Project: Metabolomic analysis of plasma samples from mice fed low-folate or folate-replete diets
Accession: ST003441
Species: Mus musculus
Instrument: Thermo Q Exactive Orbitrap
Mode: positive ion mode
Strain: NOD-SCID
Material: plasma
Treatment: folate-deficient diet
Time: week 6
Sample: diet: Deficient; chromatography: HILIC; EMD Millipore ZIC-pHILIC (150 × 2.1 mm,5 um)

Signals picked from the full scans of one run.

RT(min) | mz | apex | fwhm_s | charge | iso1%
19.82 | 113.071 | 1.1e5 | 113 | - | -
19.84 | 445.164 | 4.0e5 | 53 | 1 | 18
19.84 | 212.081 | 1.1e5 | 23 | - | -
19.86 | 274.944 | 1.8e5 | 57 | - | -
19.86 | 378.900 | 1.2e5 | 31 | - | -
19.88 | 144.982 | 1.1e6 | 7 | - | -
19.88 | 172.133 | 7.1e5 | 117 | - | -
19.88 | 135.097 | 3.0e5 | 10 | - | -
19.88 | 438.841 | 1.6e5 | 51 | - | -
19.88 | 74.096 | 1.4e5 | 84 | - | -
19.88 | 212.013 | 1.3e5 | 35 | - | -
19.90 | 235.080 | 5.7e5 | 60 | 1 | 10
19.90 | 194.085 | 3.9e5 | 83 | - | -
19.90 | 143.040 | 3.6e5 | 76 | - | -
19.90 | 168.069 | 3.5e5 | 64 | - | -
19.90 | 97.991 | 1.2e5 | 92 | - | -
19.90 | 125.107 | 9.8e4 | 105 | - | -
19.92 | 296.926 | 2.0e5 | 66 | - | -
19.92 | 198.001 | 1.7e5 | 65 | - | -
19.92 | 136.076 | 8.9e4 | 98 | - | -
19.95 | 214.099 | 3.6e5 | 86 | - | -
19.95 | 236.073 | 3.3e5 | 63 | - | -
19.95 | 154.044 | 1.3e5 | 96 | - | -
19.97 | 135.106 | 3.0e5 | 11 | - | -
19.97 | 193.095 | 2.2e5 | 51 | - | -
19.97 | 297.960 | 1.5e5 | 53 | - | -
19.97 | 135.109 | 1.4e5 | 11 | - | -
19.97 | 119.040 | 1.2e5 | 81 | - | -
19.97 | 171.138 | 1.1e5 | 111 | - | -
19.99 | 144.982 | 1.0e6 | 5 | - | -
19.99 | 212.086 | 2.9e5 | 72 | - | -
19.99 | 375.937 | 1.4e5 | 43 | - | -
27.15 | 1089.531 | 9.7e4 | 1 | - | -
27.15 | 1083.965 | 9.1e4 | 2 | - | -
27.20 | 1078.699 | 9.8e4 | 2 | - | -
27.31 | 1045.532 | 9.0e4 | 2 | - | -
27.39 | 1082.200 | 8.9e4 | 2 | - | -
27.43 | 1091.908 | 1.3e5 | 4 | - | -
27.45 | 1025.050 | 9.1e4 | 2 | - | -
27.45 | 1091.783 | 1.9e5 | 2 | - | -
